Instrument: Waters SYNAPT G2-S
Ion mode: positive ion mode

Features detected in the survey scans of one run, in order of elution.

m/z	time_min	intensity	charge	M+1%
180.968	0.17	2.3e2	-	-
430.085	0.21	3.2e2	-	-
615.180	0.21	1.7e2	-	-
917.704	0.21	1.6e2	-	-
1002.198	0.26	2.7e2	-	-
324.906	0.26	2.4e2	-	-
930.180	0.26	2.2e2	-	-
539.162	0.29	4.0e2	-	-
283.048	0.29	2.8e2	-	-
733.139	0.29	2.3e2	-	-
276.898	0.29	2.0e2	-	-
333.060	0.33	2.9e2	-	-
896.713	0.33	1.4e2	-	-
571.599	0.36	4.2e2	-	-
1131.332	0.36	4.0e2	-	-
875.272	0.36	2.0e2	-	-
505.105	0.39	3.0e2	-	-
335.123	0.39	2.7e2	-	-
694.181	0.39	2.4e2	-	-
333.360	0.39	1.6e2	-	-
204.225	0.43	2.6e2	-	-
873.733	0.43	2.5e2	-	-
213.242	0.43	1.9e2	-	-
277.103	0.48	3.5e2	-	-
519.136	0.48	3.5e2	-	-
333.007	0.48	3.4e2	-	-
332.903	0.48	2.5e2	-	-
266.997	0.48	2.0e2	-	-
270.315	0.52	2.9e2	-	-
326.965	0.52	2.6e2	-	-
1079.225	0.52	2.3e2	-	-
181.033	0.52	2.2e2	-	-
732.148	0.55	2.9e2	-	-
1133.314	0.55	2.4e2	-	-
342.016	0.55	2.3e2	-	-
457.271	0.55	1.9e2	-	-
333.107	0.55	1.6e2	-	-
202.969	0.58	3.6e2	-	-
365.156	0.58	3.2e2	-	-
332.836	0.58	2.7e2	-	-
501.285	0.58	2.0e2	-	-
357.066	0.62	4.1e2	-	-
1151.236	0.62	3.9e2	-	-
346.310	0.62	3.5e2	-	-
324.911	0.62	2.2e2	-	-
1060.291	0.62	2.1e2	-	-
359.239	0.62	1.9e2	-	-
332.379	0.62	1.7e2	-	-
332.979	0.65	3.2e2	-	-
831.676	0.65	3.0e2	-	-
1076.232	0.65	2.7e2	-	-
85.076	0.65	2.7e2	-	-
871.711	0.65	2.3e2	-	-
927.185	0.70	4.2e2	-	-
689.157	0.70	2.6e2	-	-
164.125	0.70	2.4e2	-	-
389.394	0.70	2.0e2	-	-
324.906	0.74	3.3e2	-	-
333.035	0.74	3.3e2	-	-
240.228	0.74	3.1e2	-	-
772.228	0.74	2.3e2	-	-
1058.298	0.77	3.5e2	-	-
91.053	0.77	3.4e2	-	-
368.425	0.77	3.2e2	-	-
127.122	0.77	2.7e2	-	-
869.700	0.77	2.5e2	-	-
308.023	0.77	1.9e2	-	-
1149.241	0.80	3.0e2	-	-
431.084	0.80	2.8e2	-	-
393.299	0.80	2.4e2	-	-
917.697	0.84	3.3e2	-	-
240.865	0.84	3.2e2	-	-
831.691	0.84	2.8e2	-	-
180.969	0.84	2.5e2	-	-
632.114	0.84	2.5e2	-	-
948.296	0.89	3.5e2	-	-
430.091	0.89	3.3e2	-	-
483.177	0.89	3.0e2	-	-
528.515	0.89	2.9e2	-	-
332.850	0.89	2.3e2	-	-
80.947	0.89	2.2e2	-	-
921.728	0.92	2.7e2	-	-
128.118	0.92	2.6e2	-	-
146.925	0.92	2.6e2	-	-
374.376	0.92	2.1e2	-	-
698.217	0.92	1.9e2	-	-
215.255	0.96	4.0e2	-	-
560.882	0.96	3.4e2	-	-
571.605	0.96	1.9e2	-	-
273.167	0.99	3.4e2	-	-
335.123	0.99	3.1e2	-	-
207.032	0.99	2.5e2	-	-
333.026	0.99	2.4e2	-	-
1077.229	1.02	4.1e2	-	-
929.182	1.02	3.2e2	-	-
502.496	1.02	3.1e2	-	-
359.243	1.02	2.6e2	-	-
142.035	1.02	2.2e2	-	-
124.086	1.02	2.0e2	-	-
374.339	1.02	1.8e2	-	-
843.681	1.06	3.0e2	-	-
181.108	1.06	2.6e2	-	-
219.184	1.06	1.7e2	-	-
985.271	1.11	2.5e2	-	-
501.278	1.14	3.0e2	-	-
224.892	1.14	2.7e2	-	-
290.233	1.14	2.3e2	-	-
261.127	1.14	2.0e2	-	-
243.289	1.14	1.9e2	-	-
149.023	1.18	3.0e2	-	-
408.362	1.18	2.7e2	-	-
113.115	1.18	2.5e2	-	-
393.209	1.18	2.5e2	-	-
162.898	1.24	4.0e2	-	-
507.329	1.24	3.6e2	-	-
463.300	1.24	3.3e2	-	-
292.959	1.24	3.2e2	-	-
331.209	1.24	3.0e2	-	-
332.966	1.24	2.7e2	-	-
689.204	1.24	2.2e2	-	-
332.949	1.28	3.2e2	-	-
127.123	1.28	2.0e2	-	-
688.187	1.33	3.7e2	-	-
409.183	1.33	3.3e2	-	-
698.216	1.33	2.9e2	-	-
170.128	1.33	2.6e2	-	-
281.097	1.33	2.2e2	-	-
457.269	1.36	4.0e2	-	-
772.240	1.36	2.8e2	-	-
363.373	1.36	2.5e2	-	-
144.982	1.40	4.2e2	-	-
181.107	1.40	3.4e2	-	-
141.912	1.40	2.8e2	-	-
261.131	1.43	4.1e2	-	-
874.269	1.43	3.0e2	-	-
873.262	1.43	3.0e2	-	-
89.107	1.43	2.6e2	-	-
694.182	1.43	2.1e2	-	-
721.503	1.46	3.3e2	-	-
321.133	1.46	2.2e2	-	-
910.246	1.49	3.4e2	-	-
365.156	1.49	2.5e2	-	-
928.188	1.55	4.5e2	-	-
854.172	1.55	3.0e2	-	-
283.047	1.55	2.0e2	-	-
875.273	1.55	2.0e2	-	-
689.159	1.55	1.9e2	-	-
80.947	1.55	1.9e2	-	-
1056.310	1.58	4.2e2	-	-
1002.208	1.58	2.3e2	-	-
379.225	1.62	3.6e2	-	-
344.985	1.68	4.2e2	-	-
187.191	1.68	3.2e2	-	-
85.076	1.68	2.5e2	-	-
501.281	1.68	2.5e2	-	-
986.278	1.68	1.3e2	-	-
183.113	1.74	3.5e2	-	-
993.953	1.74	3.2e2	-	-
164.128	1.77	4.6e2	-	-
213.207	1.77	4.4e2	-	-
260.713	1.80	3.9e2	-	-
260.778	1.80	1.4e2	-	-
260.765	1.84	4.6e2	-	-
260.698	1.84	3.9e2	-	-
257.233	1.84	3.7e2	-	-
260.514	1.84	3.2e2	-	-
715.158	1.84	2.9e2	-	-
183.101	1.84	2.3e2	-	-
1076.232	1.84	1.8e2	-	-
836.242	1.87	4.1e2	-	-
243.218	1.87	1.8e2	-	-
260.346	1.87	1.7e2	-	-
125.105	1.87	1.6e2	-	-
186.159	1.90	4.6e2	-	-
225.159	1.90	4.0e2	-	-
128.117	1.90	2.6e2	-	-
170.128	1.90	2.4e2	-	-
139.122	1.95	2.8e2	-	-
133.063	1.95	2.0e2	-	-
281.099	1.99	2.4e2	-	-
120.982	1.99	2.4e2	-	-
183.111	2.02	3.1e2	-	-
98.095	2.05	1.7e2	-	-
194.117	2.08	3.8e2	-	-
694.183	2.08	3.4e2	-	-
773.238	2.08	3.0e2	-	-
721.512	2.08	1.8e2	-	-
430.439	2.12	4.2e2	-	-
530.525	2.12	3.8e2	-	-
282.052	2.12	2.9e2	-	-
846.255	2.12	2.5e2	-	-
472.450	2.12	2.4e2	-	-
283.048	2.12	2.3e2	-	-
256.262	2.12	1.8e2	-	-
308.934	2.12	1.7e2	-	-
431.087	2.12	1.5e2	-	-
522.597	2.17	4.1e2	-	-
327.380	2.17	4.0e2	-	-
417.034	2.17	3.2e2	-	-
502.499	2.17	2.5e2	-	-
705.133	2.17	2.5e2	-	-
699.223	2.20	3.1e2	1	46
577.123	2.20	2.3e2	-	-
118.085	2.20	2.0e2	-	-
528.509	2.24	3.3e2	-	-
141.912	2.24	3.2e2	-	-
698.216	2.24	2.7e2	-	-
279.155	2.24	1.7e2	-	-
356.068	2.27	4.1e2	-	-
530.530	2.27	3.7e2	-	-
312.362	2.27	3.5e2	-	-
342.017	2.27	3.4e2	-	-
332.894	2.27	3.3e2	-	-
1059.303	2.27	3.2e2	-	-
374.375	2.27	2.8e2	-	-
144.982	2.27	2.6e2	-	-
181.108	2.27	1.8e2	-	-
571.600	2.30	4.4e2	-	-
331.208	2.30	3.2e2	-	-
333.310	2.30	2.6e2	-	-
256.965	2.30	2.3e2	-	-
266.999	2.30	2.0e2	-	-
707.128	2.36	4.5e2	-	-
505.104	2.36	4.5e2	-	-
614.177	2.36	4.4e2	-	-
332.911	2.36	4.0e2	-	-
631.115	2.36	3.5e2	-	-
142.034	2.36	3.5e2	-	-
326.965	2.36	3.4e2	-	-
365.158	2.36	3.3e2	-	-
689.202	2.36	3.0e2	-	-
1021.311	2.36	2.8e2	-	-
332.682	2.36	2.7e2	-	-
332.597	2.36	2.1e2	-	-
780.152	2.39	4.1e2	-	-
221.084	2.39	3.8e2	-	-
853.174	2.39	3.8e2	-	-
560.882	2.39	3.3e2	-	-
207.032	2.39	3.3e2	-	-
91.053	2.39	3.2e2	-	-
413.265	2.39	3.2e2	-	-
283.172	2.39	2.5e2	-	-
408.357	2.39	2.4e2	-	-
273.167	2.39	2.2e2	-	-
382.234	2.39	2.2e2	-	-
357.066	2.42	4.1e2	-	-
333.025	2.42	4.0e2	-	-
516.242	2.42	3.8e2	-	-
544.904	2.42	3.2e2	-	-
333.119	2.42	2.4e2	-	-
503.098	2.42	2.3e2	-	-
333.085	2.42	2.1e2	-	-
333.005	2.46	3.8e2	-	-
927.185	2.46	3.1e2	-	-
149.024	2.46	2.9e2	-	-
374.341	2.46	2.9e2	-	-
332.379	2.46	2.7e2	-	-
693.177	2.49	4.6e2	-	-
113.115	2.49	3.7e2	-	-
270.102	2.49	3.6e2	-	-
179.034	2.49	2.9e2	-	-
256.300	2.49	2.3e2	-	-
82.997	2.49	2.0e2	-	-
837.237	2.52	3.9e2	-	-
715.164	2.52	3.2e2	-	-
301.075	2.52	3.1e2	-	-
333.061	2.52	2.9e2	-	-
332.825	2.52	2.4e2	-	-
929.192	2.52	2.2e2	-	-
343.014	2.52	2.0e2	-	-
332.978	2.58	3.2e2	-	-
332.955	2.58	3.1e2	-	-
360.301	2.58	2.9e2	-	-
346.346	2.61	4.0e2	-	-
357.067	2.61	3.9e2	-	-
1003.214	2.61	2.1e2	-	-
300.862	2.64	3.5e2	-	-
228.269	2.64	2.9e2	-	-
332.875	2.64	2.7e2	-	-
332.666	2.64	2.4e2	-	-
543.570	2.64	2.4e2	-	-
332.578	2.64	2.3e2	-	-
333.055	2.64	2.1e2	-	-
332.524	2.64	1.6e2	-	-
170.127	2.68	2.4e2	-	-
440.211	2.68	1.9e2	-	-
215.256	2.71	4.3e2	-	-
333.070	2.71	3.3e2	-	-
706.133	2.71	3.2e2	-	-
705.130	2.71	3.1e2	-	-
266.999	2.71	2.5e2	-	-
438.298	2.74	4.6e2	-	-
422.474	2.74	4.3e2	-	-
250.157	2.74	4.1e2	-	-
332.949	2.74	4.0e2	-	-
763.218	2.74	3.7e2	-	-
772.237	2.74	3.5e2	-	-
262.979	2.74	2.6e2	-	-
689.198	2.74	2.5e2	-	-
663.455	2.74	2.2e2	-	-
133.063	2.74	1.6e2	-	-
836.251	2.80	3.8e2	-	-
699.214	2.80	3.2e2	-	-
320.292	2.80	1.9e2	-	-
99.091	2.83	4.5e2	-	-
332.965	2.83	4.0e2	-	-
985.277	2.83	3.5e2	-	-
243.286	2.83	3.4e2	-	-
283.049	2.83	3.1e2	-	-
103.955	2.83	2.6e2	-	-
874.262	2.83	2.2e2	-	-
58.064	2.83	2.1e2	-	-
166.086	2.86	2.4e2	-	-
753.237	2.86	2.0e2	-	-
779.149	2.90	4.6e2	-	-
273.166	2.90	2.9e2	-	-
983.301	2.90	2.8e2	-	-
403.413	2.90	2.4e2	-	-
97.990	2.90	2.2e2	-	-
332.865	2.93	3.9e2	-	-
504.108	2.93	3.8e2	-	-
162.898	2.93	3.7e2	-	-
544.907	2.93	3.5e2	-	-
698.217	2.93	3.4e2	-	-
517.541	2.93	2.6e2	-	-
365.158	2.93	2.2e2	-	-
516.248	2.96	3.4e2	-	-
1059.283	2.96	3.2e2	-	-
332.293	2.96	2.9e2	-	-
502.499	2.96	2.5e2	-	-
773.236	3.02	2.2e2	-	-
693.174	3.05	4.6e2	-	-
368.424	3.05	3.9e2	-	-
207.032	3.05	3.4e2	-	-
228.231	3.05	3.4e2	-	-
416.036	3.05	3.0e2	-	-
256.963	3.05	2.9e2	-	-
164.127	3.05	2.8e2	-	-
327.199	3.05	2.5e2	-	-
332.779	3.05	2.3e2	-	-
321.131	3.05	1.9e2	-	-
705.132	3.08	3.4e2	-	-
183.112	3.08	3.2e2	-	-
111.091	3.08	2.6e2	-	-
277.104	3.08	2.0e2	-	-
323.161	3.12	4.0e2	-	-
333.001	3.12	3.0e2	-	-
543.569	3.12	2.4e2	-	-
333.357	3.12	2.0e2	-	-
201.046	3.12	1.8e2	-	-
985.270	3.15	3.4e2	-	-
715.161	3.15	3.3e2	-	-
333.056	3.15	2.8e2	-	-
707.131	3.15	2.7e2	-	-
58.064	3.15	2.0e2	-	-
376.357	3.20	4.2e2	-	-
141.912	3.20	2.5e2	-	-
577.125	3.20	1.9e2	-	-
182.057	3.24	2.1e2	-	-
243.286	3.24	1.9e2	-	-
780.151	3.27	3.4e2	-	-
261.130	3.27	3.1e2	-	-
689.198	3.27	3.0e2	-	-
85.075	3.27	1.9e2	-	-
413.265	3.30	4.0e2	-	-
326.170	3.30	3.9e2	-	-
927.185	3.30	3.9e2	-	-
316.226	3.30	3.5e2	-	-
225.159	3.30	3.0e2	-	-
402.360	3.30	2.8e2	-	-
178.873	3.30	2.3e2	-	-
245.233	3.30	1.8e2	-	-
530.529	3.33	3.2e2	-	-
332.964	3.33	3.2e2	-	-
505.105	3.33	3.0e2	-	-
365.157	3.33	2.5e2	-	-
331.209	3.33	2.4e2	-	-
522.596	3.37	3.4e2	-	-
837.238	3.37	2.9e2	-	-
560.882	3.37	2.4e2	-	-
855.164	3.37	2.4e2	-	-
1002.210	3.37	2.0e2	-	-
1060.292	3.37	1.7e2	-	-
96.921	3.42	4.2e2	-	-
155.142	3.42	4.1e2	-	-
86.031	3.42	3.7e2	-	-
240.230	3.42	3.3e2	-	-
228.227	3.42	2.8e2	-	-
364.319	3.42	2.5e2	-	-
107.966	3.42	2.1e2	-	-
164.995	3.46	1.8e2	-	-
240.865	3.49	4.0e2	-	-
230.148	3.49	3.5e2	-	-
528.514	3.49	3.2e2	-	-
228.267	3.49	2.2e2	-	-
99.043	3.52	3.7e2	-	-
270.316	3.52	3.4e2	-	-
332.941	3.52	2.7e2	-	-
273.168	3.52	2.2e2	-	-
1130.306	3.55	4.0e2	-	-
